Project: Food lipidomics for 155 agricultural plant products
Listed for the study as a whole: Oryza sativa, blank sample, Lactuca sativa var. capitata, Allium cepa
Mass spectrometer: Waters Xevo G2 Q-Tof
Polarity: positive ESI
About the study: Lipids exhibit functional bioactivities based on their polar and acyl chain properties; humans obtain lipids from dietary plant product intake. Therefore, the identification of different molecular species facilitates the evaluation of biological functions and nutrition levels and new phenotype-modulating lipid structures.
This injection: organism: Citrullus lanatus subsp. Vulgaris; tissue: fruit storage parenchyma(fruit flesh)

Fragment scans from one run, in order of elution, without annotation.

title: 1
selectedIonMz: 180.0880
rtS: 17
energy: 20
peak_list:
  115.041: 52
  115.061: 52
  127.036: 100
  128.046: 95
  163.067: 66

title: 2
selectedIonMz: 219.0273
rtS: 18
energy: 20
peak_list:
  101.054: 100
  129.020: 91
  147.117: 78
  149.021: 78

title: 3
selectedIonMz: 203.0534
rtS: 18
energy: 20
peak_list:
  115.058: 23
  117.057: 11
  118.067: 100
  120.083: 12
  130.068: 18
  132.074: 17
  132.086: 20
  142.058: 13
  143.076: 71
  145.053: 34
  146.059: 24
  147.051: 42
  160.996: 15
  188.075: 15

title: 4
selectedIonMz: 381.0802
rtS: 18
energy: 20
peak_list:
  116.072: 100
  124.979: 96
  125.997: 83
  217.053: 75

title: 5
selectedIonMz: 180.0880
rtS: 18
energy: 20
peak_list:
  127.048: 100

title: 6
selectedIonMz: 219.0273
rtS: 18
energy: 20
peak_list:
  127.040: 100
  131.093: 34
  135.076: 24
  141.071: 32
  203.151: 23

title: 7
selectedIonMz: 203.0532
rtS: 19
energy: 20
peak_list:
  107.036: 20
  116.063: 20
  117.061: 29
  118.062: 100
  118.070: 47
  119.076: 20
  120.079: 25
  130.065: 22
  132.077: 20
  143.080: 27
  146.064: 48
  147.068: 38

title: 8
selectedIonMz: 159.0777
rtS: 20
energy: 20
peak_list:
  105.033: 85
  114.053: 100
  114.093: 74

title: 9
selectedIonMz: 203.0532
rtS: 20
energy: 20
peak_list:
  105.066: 27
  106.066: 47
  116.054: 26
  118.067: 100
  120.068: 26
  127.031: 41
  142.056: 24
  144.079: 23
  146.055: 25
  146.063: 34
  148.107: 24
  159.089: 31
  160.136: 34
  161.081: 23

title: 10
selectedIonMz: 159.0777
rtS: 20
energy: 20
peak_list:
  114.051: 67
  118.063: 100

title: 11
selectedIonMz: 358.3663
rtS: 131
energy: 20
peak_list:
  102.088: 4
  102.093: 4
  106.083: 8
  171.081: 5
  184.070: 4
  189.030: 4
  273.127: 5
  301.195: 4
  315.346: 5
  322.331: 5
  340.353: 5
  346.203: 6
  354.082: 5
  358.370: 100

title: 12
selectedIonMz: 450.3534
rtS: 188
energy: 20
peak_list:
  133.084: 25
  149.021: 44
  149.028: 42
  167.033: 24
  201.109: 18
  256.928: 17
  315.915: 20
  399.318: 20
  399.335: 16
  413.260: 100

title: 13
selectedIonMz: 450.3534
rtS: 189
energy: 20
peak_list:
  121.099: 11
  132.090: 11
  135.121: 19
  147.114: 14
  149.026: 100
  149.091: 13
  188.113: 29
  413.263: 32

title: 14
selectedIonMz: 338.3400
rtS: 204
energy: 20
peak_list:
  111.108: 71
  114.094: 66
  123.117: 71
  135.120: 100
  149.135: 47
  168.173: 53
  184.077: 47
  255.258: 63
  261.238: 61
  295.201: 50
  295.865: 61
  338.336: 92

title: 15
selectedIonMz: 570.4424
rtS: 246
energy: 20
peak_list:
  105.069: 94
  107.085: 86
  109.100: 71
  119.074: 53
  119.083: 51
  119.091: 72
  121.103: 71
  133.100: 80
  145.102: 100
  157.100: 100
  169.102: 86
  197.131: 73
  211.145: 55
  237.164: 90

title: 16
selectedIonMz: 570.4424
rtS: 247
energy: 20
peak_list:
  107.086: 88
  119.084: 48
  121.103: 72
  131.088: 51
  133.102: 52
  137.124: 73
  143.086: 38
  145.101: 100
  157.101: 89
  159.113: 47
  159.123: 42
  171.115: 45
  185.130: 69
  209.138: 65

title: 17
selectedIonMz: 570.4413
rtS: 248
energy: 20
peak_list:
  105.070: 89
  107.084: 45
  109.101: 54
  119.084: 89
  121.103: 58
  133.103: 73
  145.099: 71
  157.100: 100
  183.120: 53
  197.136: 63
  209.130: 52
  211.155: 62
  247.154: 57
  279.216: 45

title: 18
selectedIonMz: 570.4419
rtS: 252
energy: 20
peak_list:
  105.063: 32
  105.074: 24
  107.079: 64
  108.092: 26
  109.106: 29
  119.084: 57
  147.119: 46
  157.109: 40
  159.119: 95
  201.160: 93
  213.162: 40
  223.152: 28
  265.192: 100
  372.257: 24

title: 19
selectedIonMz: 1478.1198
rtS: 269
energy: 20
peak_list:
  184.075: 15
  760.582: 100
  761.583: 35
  762.588: 4
  1478.129: 6

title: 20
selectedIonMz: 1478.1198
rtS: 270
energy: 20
peak_list:
  184.074: 14
  760.585: 100
  761.588: 37
  762.599: 4
  1478.107: 6

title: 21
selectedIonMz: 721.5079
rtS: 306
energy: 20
peak_list:
  383.146: 9
  439.197: 20
  439.215: 16
  440.214: 12
  495.268: 100
  496.263: 36
  551.328: 49
  552.341: 22
  607.378: 41
  607.407: 53
  608.384: 11
  663.446: 53
  663.471: 29
  664.470: 28

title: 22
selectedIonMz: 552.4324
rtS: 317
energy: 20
peak_list:
  105.073: 43
  107.081: 44
  107.090: 50
  119.084: 69
  131.088: 55
  133.098: 79
  145.100: 68
  155.080: 39
  157.100: 100
  171.119: 42
  197.123: 39
  198.137: 48
  207.108: 47
  221.130: 42

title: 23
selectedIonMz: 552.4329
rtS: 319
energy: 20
peak_list:
  105.069: 41
  107.084: 39
  109.097: 100
  133.102: 27
  145.097: 35
  157.093: 21
  159.113: 43
  171.114: 26
  172.116: 22
  173.128: 24
  183.116: 27
  187.145: 23
  189.156: 60
  209.128: 27

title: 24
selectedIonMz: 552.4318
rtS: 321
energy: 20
peak_list:
  107.083: 27
  109.104: 22
  119.070: 38
  119.081: 22
  121.101: 28
  143.087: 31
  145.101: 42
  147.119: 27
  157.101: 100
  158.108: 40
  159.115: 29
  183.118: 30
  197.137: 46
  223.147: 26

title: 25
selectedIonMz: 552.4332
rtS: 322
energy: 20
peak_list:
  119.083: 100
  121.100: 45
  131.086: 34
  133.101: 48
  143.082: 61
  145.100: 49
  157.103: 50
  159.121: 46
  171.113: 38
  173.133: 41
  183.111: 51
  201.154: 34
  225.168: 34
  460.366: 56

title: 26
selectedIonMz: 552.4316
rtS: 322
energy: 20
peak_list:
  105.068: 56
  109.097: 59
  133.104: 82
  143.085: 79
  145.100: 75
  147.121: 84
  157.104: 59
  159.120: 78
  171.109: 73
  171.120: 57
  197.131: 86
  254.203: 64
  285.214: 100
  288.840: 95

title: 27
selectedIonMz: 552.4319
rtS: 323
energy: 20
peak_list:
  105.065: 58
  107.085: 88
  109.100: 65
  119.083: 100
  121.100: 79
  123.114: 57
  133.101: 99
  135.115: 49
  145.099: 75
  147.119: 92
  157.095: 77
  159.115: 67
  209.130: 61
  211.146: 60

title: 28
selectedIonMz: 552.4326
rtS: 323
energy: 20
peak_list:
  105.059: 58
  105.068: 45
  111.071: 39
  119.087: 100
  121.101: 52
  145.100: 88
  157.105: 43
  158.108: 34
  169.100: 45
  183.119: 55
  185.135: 38
  195.107: 32
  211.149: 49
  240.183: 56

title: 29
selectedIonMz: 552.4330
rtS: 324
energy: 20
peak_list:
  105.068: 48
  107.083: 53
  119.083: 40
  133.100: 84
  143.084: 36
  145.100: 72
  157.098: 54
  159.114: 78
  171.113: 45
  197.132: 100
  199.136: 36
  209.148: 41
  281.233: 41
  307.222: 64

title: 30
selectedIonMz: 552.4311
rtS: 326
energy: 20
peak_list:
  105.067: 77
  109.096: 30
  119.086: 53
  121.101: 49
  131.088: 58
  133.106: 54
  144.088: 67
  145.100: 36
  148.108: 32
  157.098: 77
  159.113: 100
  173.140: 32
  177.160: 33
  185.135: 36

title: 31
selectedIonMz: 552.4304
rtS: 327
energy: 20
peak_list:
  105.075: 55
  109.106: 45
  119.084: 60
  121.099: 43
  131.090: 66
  133.107: 40
  145.098: 45
  157.104: 97
  175.155: 34
  187.145: 100
  197.138: 54
  201.163: 36
  223.150: 34
  365.222: 51

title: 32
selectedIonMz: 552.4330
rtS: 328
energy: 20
peak_list:
  107.084: 51
  109.102: 82
  131.084: 45
  133.100: 57
  145.097: 46
  157.101: 100
  159.116: 79
  173.131: 60
  175.151: 56
  183.114: 47
  185.134: 43
  199.149: 70
  202.132: 96
  209.135: 63

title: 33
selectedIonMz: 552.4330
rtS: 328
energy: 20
peak_list:
  105.071: 76
  121.099: 68
  121.106: 34
  133.098: 92
  157.101: 40
  159.115: 68
  171.117: 75
  173.139: 51
  185.125: 66
  195.119: 34
  197.133: 100
  209.125: 80
  211.146: 35
  223.148: 48

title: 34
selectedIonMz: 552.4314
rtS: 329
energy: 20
peak_list:
  105.066: 34
  107.082: 25
  119.084: 73
  133.099: 25
  145.101: 100
  157.106: 27
  169.098: 33
  171.113: 60
  177.167: 28
  195.124: 33
  197.133: 84
  209.127: 57
  237.158: 25
  247.147: 24

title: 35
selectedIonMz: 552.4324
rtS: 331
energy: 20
peak_list:
  105.069: 75
  119.086: 100
  120.089: 91
  121.100: 42
  123.117: 25
  133.109: 29
  145.102: 53
  157.104: 53
  159.120: 48
  169.100: 30
  171.115: 24
  209.136: 37
  225.165: 43
  237.117: 60

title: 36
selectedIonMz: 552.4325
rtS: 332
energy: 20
peak_list:
  108.098: 66
  120.092: 45
  121.094: 56
  129.070: 61
  133.102: 64
  139.114: 48
  145.107: 100
  171.119: 71
  173.124: 69
  182.106: 46
  188.162: 55
  189.165: 38
  197.128: 53
  237.166: 51

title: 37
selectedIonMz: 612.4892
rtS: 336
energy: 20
peak_list:
  105.071: 33
  119.088: 62
  135.119: 39
  145.098: 75
  147.118: 83
  159.111: 53
  169.098: 100
  183.114: 39
  185.132: 59
  197.120: 40
  197.138: 35
  199.146: 40
  240.141: 67
  276.190: 33

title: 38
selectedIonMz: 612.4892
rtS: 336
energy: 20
peak_list:
  105.070: 47
  119.088: 37
  123.125: 35
  133.098: 100
  145.105: 63
  147.115: 57
  157.105: 100
  159.112: 66
  171.118: 69
  173.134: 50
  183.118: 35
  199.147: 50
  213.140: 82
  221.130: 54

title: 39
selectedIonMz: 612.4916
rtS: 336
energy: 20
peak_list:
  119.087: 100
  121.097: 40
  131.086: 36
  133.103: 40
  143.079: 36
  145.104: 49
  147.115: 56
  157.102: 54
  171.114: 34
  183.113: 75
  221.136: 33
  223.150: 34
  356.354: 36
  612.499: 40

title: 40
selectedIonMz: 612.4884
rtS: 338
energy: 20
peak_list:
  105.069: 30
  107.084: 43
  109.103: 43
  119.085: 54
  121.101: 76
  133.102: 39
  145.099: 97
  147.117: 47
  157.104: 100
  175.149: 29
  185.140: 31
  209.136: 29
  258.187: 31
  334.241: 34

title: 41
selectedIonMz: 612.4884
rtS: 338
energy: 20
peak_list:
  107.084: 58
  131.083: 45
  135.124: 43
  143.088: 45
  145.104: 85
  147.117: 46
  159.118: 63
  169.105: 55
  171.121: 63
  173.138: 100
  183.116: 44
  188.161: 54
  209.131: 59
  304.209: 44

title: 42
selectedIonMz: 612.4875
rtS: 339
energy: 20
peak_list:
  105.072: 64
  107.085: 58
  121.101: 75
  131.084: 42
  133.103: 84
  145.099: 79
  147.112: 88
  157.106: 47
  171.117: 82
  207.116: 42
  209.134: 100
  211.148: 69
  237.175: 69
  285.217: 56

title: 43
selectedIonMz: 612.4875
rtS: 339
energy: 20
peak_list:
  119.084: 38
  145.103: 52
  147.115: 48
  169.101: 31
  187.147: 37
  197.128: 100
  215.166: 47
  217.171: 34
  222.140: 73
  224.155: 36
  225.167: 36
  265.184: 35
  345.215: 50
  363.258: 56

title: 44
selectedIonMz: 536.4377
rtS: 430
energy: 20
peak_list:
  107.085: 37
  119.074: 61
  119.088: 42
  133.101: 38
  135.112: 24
  145.104: 73
  147.111: 45
  159.103: 100
  159.117: 33
  161.130: 41
  169.098: 35
  171.104: 31
  195.119: 23
  221.129: 35

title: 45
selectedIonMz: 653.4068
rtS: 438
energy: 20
peak_list:
  161.134: 3
  175.982: 5
  177.975: 20
  244.025: 6
  244.040: 10
  245.037: 7
  246.036: 65
  247.047: 3
  310.065: 5
  311.074: 5
  314.096: 3
  448.220: 5
  651.415: 18
  653.410: 100

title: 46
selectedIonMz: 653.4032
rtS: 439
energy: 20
peak_list:
  175.969: 8
  175.978: 7
  177.975: 9
  177.985: 4
  244.038: 17
  246.039: 35
  247.040: 2
  311.072: 3
  312.090: 2
  314.102: 3
  461.738: 2
  651.388: 5
  651.415: 11
  653.413: 100

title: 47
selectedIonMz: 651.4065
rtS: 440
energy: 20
peak_list:
  174.972: 4
  175.974: 6
  176.966: 3
  176.979: 2
  177.975: 13
  244.036: 35
  246.036: 19
  274.760: 2
  311.079: 3
  312.092: 4
  312.106: 2
  327.114: 2
  639.203: 3
  651.405: 100

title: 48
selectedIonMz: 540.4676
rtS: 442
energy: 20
peak_list:
  107.088: 25
  119.086: 82
  121.101: 91
  131.087: 25
  133.100: 48
  145.100: 30
  147.115: 100
  157.109: 27
  161.132: 25
  169.100: 25
  183.123: 29
  185.138: 22
  211.145: 21
  213.164: 37

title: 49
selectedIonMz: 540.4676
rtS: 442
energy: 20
peak_list:
  107.088: 46
  119.092: 52
  120.086: 38
  121.104: 99
  133.104: 100
  143.082: 40
  147.120: 90
  157.102: 48
  159.114: 56
  169.100: 50
  173.133: 95
  185.120: 93
  223.146: 41
  403.333: 56

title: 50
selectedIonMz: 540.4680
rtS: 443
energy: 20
peak_list:
  109.106: 37
  119.083: 55
  121.100: 52
  133.106: 23
  135.113: 100
  145.100: 19
  147.123: 44
  161.132: 23
  169.098: 21
  171.115: 24
  173.140: 19
  187.150: 26
  197.131: 28
  264.273: 23

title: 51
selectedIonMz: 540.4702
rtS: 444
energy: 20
peak_list:
  105.068: 70
  109.100: 63
  120.099: 44
  145.101: 100
  147.107: 44
  157.091: 53
  159.123: 57
  169.101: 71
  175.149: 57
  183.118: 54
  203.172: 38
  210.149: 41
  237.168: 41
  255.208: 74

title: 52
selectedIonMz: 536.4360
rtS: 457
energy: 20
peak_list:
  105.072: 52
  107.086: 60
  109.099: 51
  119.089: 39
  133.100: 100
  145.087: 35
  145.101: 63
  147.114: 24
  157.102: 52
  159.115: 40
  183.118: 27
  187.141: 26
  195.118: 34
  197.130: 24

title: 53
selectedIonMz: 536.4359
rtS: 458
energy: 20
peak_list:
  105.070: 80
  107.084: 53
  119.079: 50
  119.088: 100
  133.102: 58
  145.099: 91
  157.104: 56
  159.117: 56
  171.117: 41
  173.129: 44
  183.110: 71
  195.124: 49
  197.131: 69
  209.134: 40

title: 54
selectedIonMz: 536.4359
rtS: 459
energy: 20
peak_list:
  105.072: 64
  119.086: 98
  121.101: 44
  133.094: 47
  133.101: 51
  145.099: 87
  157.104: 48
  159.116: 43
  171.116: 45
  173.132: 60
  175.138: 73
  185.125: 41
  207.114: 100
  339.292: 39

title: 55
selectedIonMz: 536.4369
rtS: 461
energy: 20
peak_list:
  105.070: 37
  109.102: 38
  119.087: 95
  131.090: 36
  133.102: 50
  143.088: 36
  145.100: 100
  157.104: 40
  159.116: 68
  173.130: 36
  183.118: 42
  209.131: 44
  211.141: 55
  444.381: 43

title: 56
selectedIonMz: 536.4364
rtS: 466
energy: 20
peak_list:
  107.085: 28
  109.103: 21
  119.081: 24
  119.090: 35
  121.099: 26
  131.083: 34
  133.098: 23
  145.095: 100
  157.098: 24
  160.115: 36
  171.115: 21
  173.134: 21
  175.145: 25
  444.373: 27

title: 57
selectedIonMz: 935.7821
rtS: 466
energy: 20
peak_list:
  636.562: 100
  783.078: 100

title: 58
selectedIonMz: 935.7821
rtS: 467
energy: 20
peak_list:
  154.536: 100
  398.388: 59

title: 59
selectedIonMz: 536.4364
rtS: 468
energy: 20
peak_list:
  107.088: 84
  109.101: 76
  119.083: 82
  119.091: 55
  131.085: 56
  145.099: 82
  147.119: 100
  157.102: 94
  159.113: 58
  175.141: 77
  195.116: 67
  197.133: 79
  209.128: 95
  444.369: 99

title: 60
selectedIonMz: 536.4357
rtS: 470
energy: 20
peak_list:
  107.084: 86
  109.098: 64
  119.083: 79
  121.101: 57
  145.104: 74
  157.100: 100
  159.122: 45
  169.100: 98
  171.113: 98
  173.135: 44
  209.130: 46
  235.150: 56
  269.219: 46
  295.241: 54
